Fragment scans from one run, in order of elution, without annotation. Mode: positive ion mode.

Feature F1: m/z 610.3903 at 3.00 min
m/z | Intensity
87.044 | 3
89.060 | 30
131.070 | 2
133.086 | 30
177.112 | 10
221.138 | 3
591.359 | 44
592.362 | 12
593.360 | 4
608.385 | 100
610.391 | 6

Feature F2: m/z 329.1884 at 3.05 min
m/z | Intensity
89.059 | 100
131.068 | 10
133.085 | 52
144.078 | 61
166.090 | 61
177.112 | 35
188.103 | 34
210.082 | 9
210.118 | 9
221.137 | 30
251.070 | 11
269.159 | 7
283.178 | 10
329.193 | 7

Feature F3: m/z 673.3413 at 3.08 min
m/z | Intensity
267.010 | 2
457.651 | 2
613.344 | 9
614.345 | 3
671.346 | 100
673.340 | 34

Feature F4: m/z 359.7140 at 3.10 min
m/z | Intensity
89.061 | 72
129.056 | 23
133.085 | 100
134.095 | 37
144.074 | 63
166.090 | 71
177.113 | 59
188.102 | 71
210.124 | 26
221.145 | 24
232.128 | 27
293.136 | 29
337.171 | 26
351.204 | 95

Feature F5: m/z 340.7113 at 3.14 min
m/z | Intensity
80.054 | 17
89.060 | 100
90.062 | 9
102.068 | 27
111.071 | 4
115.076 | 5
124.081 | 32
133.085 | 76
146.093 | 13
155.099 | 27
177.112 | 40
199.126 | 10
221.138 | 9
265.168 | 6

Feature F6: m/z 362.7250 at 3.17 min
m/z | Intensity
80.054 | 34
87.043 | 5
89.060 | 100
102.067 | 39
107.074 | 7
124.080 | 14
133.085 | 90
134.088 | 9
146.093 | 13
155.100 | 26
164.107 | 9
177.111 | 45
199.122 | 11
221.140 | 11

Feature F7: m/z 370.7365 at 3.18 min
m/z | Intensity
89.060 | 100
122.068 | 6
124.079 | 11
133.087 | 60
134.087 | 10
144.077 | 13
155.097 | 10
166.090 | 18
175.095 | 10
177.113 | 43
188.102 | 21
199.125 | 18
221.137 | 28
362.228 | 10

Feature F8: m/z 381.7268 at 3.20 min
m/z | Intensity
87.046 | 20
89.059 | 100
103.036 | 20
133.086 | 80
144.079 | 31
161.066 | 15
166.089 | 48
188.104 | 31
197.990 | 13
210.116 | 31
232.127 | 48
251.078 | 13
371.266 | 12
373.227 | 32

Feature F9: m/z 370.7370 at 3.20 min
m/z | Intensity
80.054 | 16
87.042 | 11
89.060 | 100
102.068 | 12
103.037 | 12
124.084 | 10
133.086 | 90
155.094 | 22
166.088 | 13
177.114 | 53
212.135 | 10
221.134 | 23
283.178 | 11
362.231 | 21

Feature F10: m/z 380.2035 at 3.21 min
m/z | Intensity
103.037 | 37
113.058 | 45
133.086 | 100
147.068 | 43
166.076 | 31
177.115 | 50
239.153 | 26
283.171 | 44
303.008 | 28
328.165 | 28
333.175 | 29
364.347 | 29
373.213 | 34
373.709 | 31

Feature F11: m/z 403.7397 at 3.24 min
m/z | Intensity
89.059 | 100
133.087 | 33
144.075 | 15
166.089 | 19
177.114 | 29
188.104 | 27
189.042 | 17
199.125 | 18
210.115 | 29
232.127 | 34
254.143 | 16
384.242 | 21
395.228 | 42
395.721 | 16

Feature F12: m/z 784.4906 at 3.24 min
m/z | Intensity
89.060 | 22
105.071 | 4
117.089 | 5
133.087 | 27
134.090 | 4
397.246 | 4
545.174 | 3
569.003 | 3
707.439 | 3
715.755 | 5
767.443 | 4
767.492 | 6
768.469 | 5
784.495 | 100

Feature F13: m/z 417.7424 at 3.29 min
m/z | Intensity
89.059 | 100
102.067 | 13
133.086 | 91
134.092 | 9
144.077 | 57
166.090 | 35
177.112 | 23
188.106 | 66
210.119 | 25
221.139 | 11
254.146 | 10
276.156 | 12
283.169 | 11
396.227 | 8

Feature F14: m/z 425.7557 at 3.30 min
m/z | Intensity
89.059 | 58
133.087 | 80
144.078 | 37
166.091 | 55
173.080 | 24
177.113 | 61
188.105 | 59
210.118 | 58
221.139 | 48
232.129 | 31
406.244 | 30
406.754 | 21
417.240 | 100
417.745 | 37

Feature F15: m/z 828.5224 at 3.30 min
m/z | Intensity
89.060 | 37
133.088 | 85
161.111 | 18
177.115 | 32
257.092 | 23
266.167 | 16
357.285 | 18
463.093 | 19
505.205 | 16
522.644 | 18
528.736 | 17
779.108 | 20
800.138 | 16
828.520 | 100

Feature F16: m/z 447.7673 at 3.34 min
m/z | Intensity
89.060 | 100
133.084 | 78
166.089 | 57
167.019 | 22
177.108 | 34
188.106 | 48
210.118 | 35
232.131 | 41
254.146 | 25
283.169 | 20
436.777 | 22
439.255 | 86
439.751 | 32
440.261 | 32

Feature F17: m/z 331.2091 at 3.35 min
m/z | Intensity
85.067 | 5
185.049 | 5
207.196 | 3
229.076 | 3
258.068 | 2
258.758 | 4
269.125 | 4
274.034 | 3
315.119 | 3
319.064 | 3
329.189 | 20
329.680 | 4
331.209 | 100

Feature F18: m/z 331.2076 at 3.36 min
m/z | Intensity
161.820 | 2
189.047 | 3
198.886 | 2
227.196 | 3
233.079 | 3
242.028 | 3
249.002 | 3
256.108 | 2
262.124 | 2
310.989 | 3
313.166 | 2
329.194 | 10
329.238 | 3
331.208 | 100

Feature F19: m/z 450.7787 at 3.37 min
m/z | Intensity
80.057 | 6
87.043 | 15
89.061 | 89
102.068 | 19
124.082 | 9
133.087 | 100
146.095 | 8
155.099 | 28
168.111 | 8
177.113 | 59
199.126 | 23
221.139 | 10
243.149 | 15
447.728 | 8

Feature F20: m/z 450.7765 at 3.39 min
m/z | Intensity
80.054 | 12
89.059 | 100
118.000 | 8
124.078 | 21
125.081 | 8
130.953 | 7
133.085 | 84
134.093 | 14
146.094 | 13
155.100 | 43
177.114 | 51
199.122 | 19
221.107 | 8
221.136 | 22

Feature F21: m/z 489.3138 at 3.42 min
m/z | Intensity
89.061 | 73
133.085 | 62
144.075 | 18
177.111 | 61
188.107 | 51
254.142 | 27
276.154 | 19
439.256 | 18
472.784 | 18
480.800 | 42
483.277 | 100
483.776 | 40
484.283 | 17
487.266 | 36

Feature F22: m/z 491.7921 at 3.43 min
m/z | Intensity
89.060 | 100
133.085 | 80
144.079 | 13
166.089 | 49
177.113 | 55
188.103 | 25
210.109 | 21
232.130 | 41
243.153 | 16
254.141 | 19
480.802 | 31
483.282 | 92
483.787 | 38
484.275 | 13

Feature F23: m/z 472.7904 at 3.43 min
m/z | Intensity
89.060 | 100
124.081 | 21
131.075 | 14
133.084 | 95
134.088 | 15
155.099 | 30
177.115 | 24
178.115 | 14
199.131 | 29
221.138 | 39
243.154 | 27
345.036 | 13
381.050 | 14
397.251 | 13

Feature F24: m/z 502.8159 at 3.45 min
m/z | Intensity
80.055 | 14
89.061 | 100
131.070 | 13
133.086 | 60
144.078 | 9
166.089 | 27
175.094 | 23
177.113 | 46
188.106 | 11
199.127 | 17
221.138 | 18
243.157 | 15
265.161 | 13
501.256 | 23

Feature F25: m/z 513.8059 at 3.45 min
m/z | Intensity
89.059 | 100
133.087 | 92
144.077 | 23
166.089 | 23
177.111 | 27
188.104 | 63
210.117 | 44
232.130 | 31
265.163 | 20
276.157 | 48
502.818 | 22
503.316 | 21
505.298 | 50
505.798 | 59

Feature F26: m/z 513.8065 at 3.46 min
m/z | Intensity
87.042 | 23
89.060 | 71
133.086 | 100
144.079 | 18
166.091 | 34
177.112 | 39
188.104 | 38
210.115 | 23
221.141 | 21
232.130 | 47
254.141 | 47
276.156 | 19
505.294 | 63
505.795 | 38

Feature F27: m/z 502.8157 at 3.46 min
m/z | Intensity
89.060 | 92
133.085 | 100
144.078 | 17
155.098 | 23
166.088 | 33
177.113 | 64
178.113 | 19
188.102 | 23
199.126 | 19
221.141 | 20
232.132 | 20
265.168 | 15
494.312 | 15
501.256 | 37

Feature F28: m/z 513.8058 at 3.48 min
m/z | Intensity
89.060 | 100
133.085 | 26
144.075 | 31
166.089 | 17
177.111 | 27
188.108 | 32
210.116 | 17
221.133 | 18
232.128 | 30
276.155 | 18
502.818 | 20
505.283 | 23
505.790 | 20
513.802 | 50

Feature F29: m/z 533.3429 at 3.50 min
m/z | Intensity
89.060 | 100
133.086 | 76
166.093 | 43
177.113 | 73
188.105 | 30
210.121 | 38
230.150 | 15
232.128 | 16
254.147 | 14
516.823 | 16
524.833 | 32
527.307 | 47
527.802 | 53
528.358 | 14

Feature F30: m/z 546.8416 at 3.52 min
m/z | Intensity
87.043 | 22
89.060 | 72
133.087 | 100
166.087 | 26
177.110 | 35
188.103 | 20
210.118 | 22
221.138 | 38
232.128 | 16
243.152 | 19
265.167 | 19
538.328 | 26
545.280 | 67
546.848 | 15

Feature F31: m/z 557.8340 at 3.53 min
m/z | Intensity
89.059 | 77
90.063 | 21
133.088 | 91
166.090 | 18
177.111 | 69
188.102 | 31
210.120 | 29
221.135 | 28
232.128 | 40
276.156 | 22
547.334 | 24
549.321 | 97
549.827 | 31
557.832 | 100

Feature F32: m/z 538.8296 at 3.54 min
m/z | Intensity
87.045 | 14
89.060 | 100
102.069 | 15
124.081 | 17
133.085 | 78
155.100 | 40
164.104 | 10
177.112 | 52
197.113 | 9
199.123 | 22
221.140 | 53
265.167 | 10
355.228 | 9
371.224 | 10

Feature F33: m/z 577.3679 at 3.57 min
m/z | Intensity
89.060 | 98
133.087 | 100
166.087 | 49
175.096 | 28
177.109 | 43
199.123 | 19
221.139 | 30
276.155 | 20
563.263 | 23
568.855 | 36
571.332 | 86
571.829 | 21
575.313 | 20
577.374 | 64

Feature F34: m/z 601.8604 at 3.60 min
m/z | Intensity
89.061 | 61
102.065 | 18
133.085 | 83
177.114 | 34
232.138 | 18
254.142 | 35
590.865 | 18
591.367 | 34
593.343 | 84
593.851 | 20
594.349 | 23
599.382 | 16
599.874 | 24
601.862 | 100

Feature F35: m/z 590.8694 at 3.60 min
m/z | Intensity
89.060 | 100
102.067 | 21
133.085 | 85
134.086 | 20
166.090 | 32
177.113 | 76
188.103 | 23
199.120 | 17
210.117 | 19
221.137 | 25
232.132 | 17
298.169 | 26
589.308 | 36
590.873 | 19

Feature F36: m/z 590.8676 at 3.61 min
m/z | Intensity
89.060 | 100
133.085 | 98
144.079 | 21
166.088 | 22
175.093 | 13
177.117 | 66
188.105 | 15
254.146 | 15
265.174 | 13
283.180 | 15
582.849 | 17
587.837 | 16
589.313 | 51
590.868 | 19

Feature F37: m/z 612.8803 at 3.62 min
m/z | Intensity
89.058 | 82
131.070 | 17
133.085 | 61
177.111 | 73
188.105 | 17
199.122 | 15
221.138 | 32
243.152 | 21
604.374 | 20
604.860 | 13
609.310 | 14
609.841 | 15
611.327 | 100
612.877 | 21

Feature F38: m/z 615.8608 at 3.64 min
m/z | Intensity
89.058 | 80
125.037 | 13
133.086 | 100
177.114 | 38
188.106 | 20
210.117 | 21
221.137 | 35
232.125 | 21
243.160 | 25
243.944 | 14
246.918 | 18
265.163 | 22
269.939 | 25
309.186 | 19

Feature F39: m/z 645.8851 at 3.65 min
m/z | Intensity
89.061 | 42
133.086 | 75
177.111 | 9
221.139 | 29
371.231 | 10
634.895 | 14
635.397 | 29
635.900 | 18
637.379 | 14
637.877 | 17
643.406 | 31
643.902 | 13
644.005 | 35
645.887 | 100

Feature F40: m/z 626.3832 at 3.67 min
m/z | Intensity
89.060 | 19
133.084 | 20
177.112 | 11
199.128 | 4
221.139 | 12
243.152 | 4
243.941 | 4
541.010 | 4
615.355 | 3
622.036 | 6
623.032 | 100
623.871 | 6
624.037 | 29
626.377 | 8

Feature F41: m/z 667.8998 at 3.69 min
m/z | Intensity
89.062 | 14
133.085 | 45
177.112 | 18
265.163 | 11
298.164 | 11
657.917 | 11
658.396 | 11
659.381 | 15
659.883 | 16
660.385 | 18
664.891 | 14
665.411 | 20
665.926 | 18
667.898 | 100

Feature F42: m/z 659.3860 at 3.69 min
m/z | Intensity
89.060 | 33
133.085 | 100
134.089 | 12
166.093 | 8
177.112 | 13
188.105 | 13
208.141 | 7
221.143 | 11
254.139 | 8
265.164 | 23
295.688 | 12
309.184 | 8
474.787 | 7
657.404 | 12

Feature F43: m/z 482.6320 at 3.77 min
m/z | Intensity
80.056 | 17
89.060 | 57
102.066 | 14
124.081 | 30
133.085 | 100
146.093 | 30
155.100 | 22
166.089 | 26
177.113 | 62
188.103 | 20
199.121 | 16
210.119 | 10
221.120 | 9
309.194 | 14

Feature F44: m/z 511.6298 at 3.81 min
m/z | Intensity
89.060 | 56
124.082 | 19
133.087 | 49
144.075 | 22
166.089 | 23
177.111 | 45
210.114 | 19
215.126 | 100
221.139 | 33
232.131 | 39
265.141 | 16
303.181 | 14
479.286 | 18
497.296 | 32

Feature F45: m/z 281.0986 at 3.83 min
m/z | Intensity
90.976 | 8
97.055 | 9
130.028 | 9
134.972 | 9
194.991 | 7
205.099 | 10
217.016 | 8
221.080 | 41
221.141 | 10
238.112 | 10
252.073 | 13
275.074 | 7
277.063 | 8
281.099 | 100

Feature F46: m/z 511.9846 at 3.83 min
m/z | Intensity
87.048 | 20
89.060 | 59
103.036 | 16
133.086 | 100
144.078 | 28
155.101 | 22
177.115 | 42
199.128 | 17
210.125 | 14
215.129 | 72
221.140 | 22
243.149 | 18
435.209 | 24
509.259 | 16

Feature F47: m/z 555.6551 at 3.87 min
m/z | Intensity
89.059 | 26
133.087 | 26
166.092 | 9
177.109 | 9
199.121 | 10
215.128 | 100
216.131 | 14
218.780 | 8
232.131 | 10
455.257 | 8
542.274 | 8
542.326 | 11
548.662 | 11
555.662 | 16

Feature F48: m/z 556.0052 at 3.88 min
m/z | Intensity
87.047 | 19
89.059 | 71
133.086 | 100
146.095 | 21
155.098 | 40
177.112 | 82
188.109 | 33
199.128 | 19
210.115 | 35
215.130 | 46
221.140 | 36
248.933 | 15
265.166 | 17
298.170 | 21

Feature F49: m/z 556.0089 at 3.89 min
m/z | Intensity
89.060 | 100
113.058 | 18
117.088 | 19
124.084 | 19
133.086 | 76
155.103 | 21
166.092 | 20
177.108 | 25
177.130 | 18
188.105 | 37
210.116 | 24
221.138 | 19
232.134 | 20
298.679 | 24

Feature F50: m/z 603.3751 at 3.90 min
m/z | Intensity
133.087 | 24
197.122 | 17
215.126 | 100
216.130 | 27
242.147 | 7
259.154 | 13
303.183 | 33
347.212 | 20
391.233 | 14
479.286 | 9
567.338 | 26
585.351 | 26
586.341 | 8
603.378 | 23

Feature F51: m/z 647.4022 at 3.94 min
m/z | Intensity
89.059 | 12
133.087 | 11
134.088 | 4
168.107 | 6
215.128 | 100
216.128 | 13
259.155 | 8
290.074 | 4
303.173 | 4
304.179 | 4
611.356 | 17
629.371 | 7
645.428 | 5
647.406 | 31

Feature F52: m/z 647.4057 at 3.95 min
m/z | Intensity
133.085 | 14
215.130 | 100
216.132 | 17
256.151 | 7
259.153 | 16
283.886 | 7
304.187 | 7
329.196 | 8
347.215 | 7
356.160 | 7
612.363 | 7
629.379 | 16
645.021 | 13
647.401 | 17

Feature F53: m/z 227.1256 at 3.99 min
m/z | Intensity
107.086 | 9
140.003 | 8
149.093 | 23
181.953 | 8
184.021 | 6
184.963 | 6
186.954 | 20
205.006 | 9
205.125 | 9
209.113 | 11
215.089 | 8
227.122 | 100

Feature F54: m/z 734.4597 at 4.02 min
m/z | Intensity
89.061 | 24
134.077 | 8
143.071 | 10
215.129 | 100
259.159 | 9
285.140 | 8
319.125 | 8
346.670 | 11
347.203 | 18
353.163 | 9
516.782 | 8
532.028 | 8
643.996 | 9
717.424 | 13

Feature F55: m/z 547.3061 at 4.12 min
m/z | Intensity
89.061 | 17
103.042 | 6
131.852 | 5
133.088 | 5
168.103 | 11
199.133 | 13
205.015 | 6
221.134 | 6
250.161 | 6
301.842 | 6
446.813 | 6
470.860 | 6
502.039 | 6
547.308 | 100

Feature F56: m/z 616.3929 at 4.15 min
m/z | Intensity
212.916 | 76
229.141 | 94
232.921 | 63
245.939 | 74
254.928 | 44
287.942 | 49
290.932 | 48
329.959 | 47
331.944 | 63
351.967 | 68
413.974 | 53
540.004 | 100
558.013 | 57
616.395 | 64

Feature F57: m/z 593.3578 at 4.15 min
m/z | Intensity
87.044 | 5
89.060 | 5
131.061 | 5
133.059 | 4
133.085 | 13
164.102 | 4
177.110 | 9
183.141 | 7
199.129 | 6
249.894 | 4
265.163 | 5
287.189 | 4
469.737 | 5
591.335 | 100

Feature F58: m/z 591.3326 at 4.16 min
m/z | Intensity
89.061 | 11
102.067 | 16
103.038 | 8
115.062 | 8
124.081 | 8
133.088 | 13
146.093 | 8
187.026 | 8
199.130 | 17
221.134 | 17
245.140 | 11
271.181 | 8
589.316 | 14
591.335 | 100

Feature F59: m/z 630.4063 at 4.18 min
m/z | Intensity
87.043 | 13
89.062 | 11
100.119 | 14
133.084 | 14
166.078 | 9
177.111 | 42
199.132 | 100
221.136 | 19
243.151 | 18
271.174 | 9
306.927 | 12
483.781 | 13
595.381 | 13
630.410 | 65

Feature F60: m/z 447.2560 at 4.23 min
m/z | Intensity
119.085 | 2
120.087 | 2
171.137 | 2
193.054 | 3
237.074 | 12
385.091 | 5
393.028 | 2
394.827 | 2
404.111 | 2
407.741 | 3
429.121 | 3
430.127 | 3
445.227 | 2
447.258 | 100

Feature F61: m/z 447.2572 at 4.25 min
m/z | Intensity
121.098 | 12
141.056 | 8
144.008 | 8
150.028 | 8
157.019 | 7
173.132 | 10
193.009 | 9
247.994 | 12
301.079 | 9
355.432 | 11
359.413 | 10
391.137 | 10
422.849 | 8
447.251 | 100

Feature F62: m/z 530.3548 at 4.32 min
m/z | Intensity
89.061 | 9
103.036 | 4
124.080 | 4
131.087 | 4
133.084 | 8
143.106 | 100
144.109 | 4
177.110 | 4
275.181 | 5
513.331 | 45
514.320 | 16
521.735 | 4
527.204 | 5
530.357 | 56

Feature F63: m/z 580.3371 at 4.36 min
m/z | Intensity
103.064 | 7
136.007 | 6
144.107 | 7
312.137 | 8
366.997 | 7
380.178 | 7
415.145 | 8
442.141 | 7
463.245 | 8
464.254 | 8
512.106 | 7
519.311 | 7
567.713 | 7
580.339 | 100

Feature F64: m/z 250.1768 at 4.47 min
m/z | Intensity
138.993 | 8
165.081 | 6
207.136 | 13
238.120 | 12
250.175 | 100

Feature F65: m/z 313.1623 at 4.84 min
m/z | Intensity
95.051 | 5
107.073 | 5
135.118 | 5
136.080 | 5
155.062 | 5
177.128 | 11
190.992 | 5
191.104 | 6
209.110 | 6
214.109 | 6
238.109 | 7
247.167 | 5
252.124 | 5
313.162 | 100

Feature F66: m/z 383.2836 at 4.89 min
m/z | Intensity
171.138 | 100
172.142 | 11
365.251 | 10

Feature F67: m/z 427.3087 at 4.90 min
m/z | Intensity
171.138 | 100
172.142 | 13
409.278 | 14
410.287 | 3

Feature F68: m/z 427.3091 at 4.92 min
m/z | Intensity
171.138 | 100
172.140 | 9
177.112 | 4
409.280 | 16
410.284 | 6

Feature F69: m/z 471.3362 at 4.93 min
m/z | Intensity
89.060 | 4
133.086 | 3
171.138 | 100
172.142 | 8
453.305 | 17
454.309 | 5
471.332 | 4

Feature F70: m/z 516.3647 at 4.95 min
m/z | Intensity
89.060 | 4
133.086 | 5
171.138 | 100
172.141 | 12
497.332 | 20
498.338 | 5
514.358 | 25

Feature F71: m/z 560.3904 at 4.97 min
m/z | Intensity
89.059 | 5
133.085 | 6
171.138 | 100
172.141 | 11
177.111 | 3
541.358 | 21
542.361 | 5
558.385 | 40
560.390 | 3

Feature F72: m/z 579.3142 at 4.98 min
m/z | Intensity
141.171 | 4
171.138 | 8
233.074 | 5
312.166 | 3
361.056 | 3
401.294 | 3
483.301 | 5
484.314 | 3
519.318 | 3
533.197 | 3
576.312 | 3
577.321 | 16
577.481 | 4
579.314 | 100

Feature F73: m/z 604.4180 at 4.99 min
m/z | Intensity
89.060 | 5
133.086 | 5
171.138 | 100
172.141 | 11
177.111 | 3
463.254 | 2
585.384 | 18
586.386 | 5
602.411 | 54
604.416 | 4

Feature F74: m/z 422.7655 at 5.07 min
m/z | Intensity
87.042 | 12
89.061 | 6
117.094 | 6
133.087 | 12
171.136 | 100
199.078 | 6
242.245 | 7
275.973 | 5
290.151 | 6
371.188 | 5
373.123 | 6
391.157 | 6
411.162 | 11
421.176 | 6

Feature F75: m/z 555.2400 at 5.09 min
m/z | Intensity
117.072 | 4
137.099 | 4
145.099 | 6
173.133 | 17
174.140 | 5
373.196 | 5
433.216 | 4
435.187 | 4
493.243 | 9
495.224 | 9
496.221 | 5
553.212 | 4
553.263 | 37
555.244 | 100

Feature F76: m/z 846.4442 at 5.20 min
m/z | Intensity
119.085 | 51
134.065 | 5
135.079 | 15
194.971 | 4
281.137 | 17
307.230 | 5
415.211 | 100
416.211 | 14
432.236 | 13
433.245 | 5
437.186 | 21
438.204 | 4
450.245 | 4
756.501 | 6

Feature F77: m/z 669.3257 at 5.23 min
m/z | Intensity
81.069 | 5
117.092 | 8
133.083 | 6
199.137 | 7
321.145 | 7
337.203 | 8
343.128 | 10
357.148 | 100
358.147 | 21
362.188 | 7
369.143 | 5
375.120 | 5
643.015 | 5
666.352 | 8

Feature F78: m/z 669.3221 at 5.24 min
m/z | Intensity
89.062 | 5
117.090 | 5
121.063 | 5
177.131 | 6
260.001 | 5
326.270 | 7
343.141 | 15
357.147 | 100
358.150 | 20
359.149 | 7
375.152 | 11
405.168 | 7
489.334 | 10
666.417 | 5

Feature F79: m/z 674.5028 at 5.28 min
m/z | Intensity
117.091 | 43
175.132 | 38
239.033 | 14
285.273 | 15
291.210 | 14
299.105 | 15
335.168 | 14
357.150 | 16
358.146 | 20
359.142 | 34
603.886 | 17
657.475 | 28
658.482 | 26
674.510 | 100

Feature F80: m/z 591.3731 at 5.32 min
m/z | Intensity
119.082 | 14
196.117 | 8
210.112 | 11
221.152 | 8
241.139 | 9
415.222 | 12
421.108 | 8
434.670 | 10
511.337 | 8
519.112 | 10
545.373 | 11
575.784 | 10
589.353 | 28
591.375 | 100

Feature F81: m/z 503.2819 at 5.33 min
m/z | Intensity
201.126 | 16
247.169 | 23
265.189 | 10
342.193 | 9
358.132 | 13
376.070 | 10
382.008 | 11
399.235 | 11
405.160 | 10
427.231 | 11
432.183 | 10
443.297 | 12
501.307 | 27
503.281 | 100

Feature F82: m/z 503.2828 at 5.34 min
m/z | Intensity
109.102 | 9
133.103 | 11
173.137 | 10
220.110 | 11
247.170 | 11
287.165 | 11
307.198 | 12
393.231 | 11
399.238 | 15
436.148 | 10
467.158 | 15
491.773 | 10
501.288 | 23
503.288 | 100

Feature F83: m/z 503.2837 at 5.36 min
m/z | Intensity
135.118 | 15
205.160 | 10
223.163 | 9
247.176 | 12
367.215 | 10
405.052 | 9
419.168 | 15
423.189 | 9
427.240 | 11
457.270 | 12
458.180 | 9
500.233 | 10
501.273 | 10
503.282 | 100

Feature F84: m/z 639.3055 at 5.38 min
m/z | Intensity
259.168 | 43
261.222 | 38
265.150 | 37
324.259 | 37
329.219 | 43
331.191 | 65
345.204 | 38
399.216 | 62
405.160 | 46
502.108 | 38
519.252 | 50
526.299 | 63
579.273 | 100
581.253 | 37

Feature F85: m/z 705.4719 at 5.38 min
m/z | Intensity
123.079 | 15
131.082 | 11
161.130 | 8
221.157 | 18
285.164 | 8
285.185 | 10
287.107 | 9
357.142 | 13
357.278 | 100
358.281 | 14
369.144 | 10
371.172 | 13
405.165 | 10
622.419 | 8

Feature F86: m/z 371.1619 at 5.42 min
m/z | Intensity
79.053 | 6
91.052 | 7
161.132 | 12
177.161 | 6
200.094 | 8
228.906 | 5
247.934 | 5
249.164 | 6
279.226 | 5
285.164 | 6
346.199 | 7
355.264 | 5
356.041 | 7
371.165 | 100

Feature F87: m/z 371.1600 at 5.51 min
m/z | Intensity
89.062 | 9
91.052 | 6
121.036 | 8
133.099 | 6
157.106 | 6
186.023 | 6
199.048 | 7
265.129 | 6
310.186 | 8
328.207 | 11
329.195 | 8
349.002 | 9
369.227 | 9
371.161 | 100

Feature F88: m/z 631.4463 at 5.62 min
m/z | Intensity
89.060 | 6
133.085 | 6
177.112 | 2
199.169 | 100
200.173 | 12
613.417 | 13
614.419 | 5
631.446 | 17

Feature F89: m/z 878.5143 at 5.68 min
m/z | Intensity
97.062 | 3
115.075 | 3
193.093 | 3
257.172 | 4
259.151 | 5
318.176 | 3
337.273 | 5
397.261 | 3
515.300 | 4
773.342 | 3
778.578 | 6
781.525 | 100
782.531 | 44
783.542 | 7

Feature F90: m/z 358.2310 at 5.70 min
m/z | Intensity
81.072 | 27
93.068 | 28
95.084 | 60
99.085 | 11
107.089 | 24
109.105 | 17
121.100 | 55
135.114 | 19
149.130 | 11
177.163 | 100
195.175 | 15
237.191 | 22
238.191 | 20
297.207 | 34

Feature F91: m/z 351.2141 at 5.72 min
m/z | Intensity
95.091 | 6
113.094 | 6
121.101 | 8
133.064 | 5
209.190 | 7
215.064 | 5
291.182 | 12
291.208 | 12
293.174 | 5
331.197 | 6
331.295 | 7
349.192 | 19
351.211 | 100

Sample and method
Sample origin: Homo sapiens
Acquired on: maXis impact HD
Preparation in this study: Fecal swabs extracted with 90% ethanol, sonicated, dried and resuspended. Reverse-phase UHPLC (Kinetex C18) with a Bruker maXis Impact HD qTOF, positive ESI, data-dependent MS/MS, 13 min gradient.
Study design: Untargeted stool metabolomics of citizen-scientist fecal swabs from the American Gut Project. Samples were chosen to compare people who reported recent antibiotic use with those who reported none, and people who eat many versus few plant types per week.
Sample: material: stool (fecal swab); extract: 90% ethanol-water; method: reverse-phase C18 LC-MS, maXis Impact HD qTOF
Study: American Gut Phase 1 - Metabolomics
Accession: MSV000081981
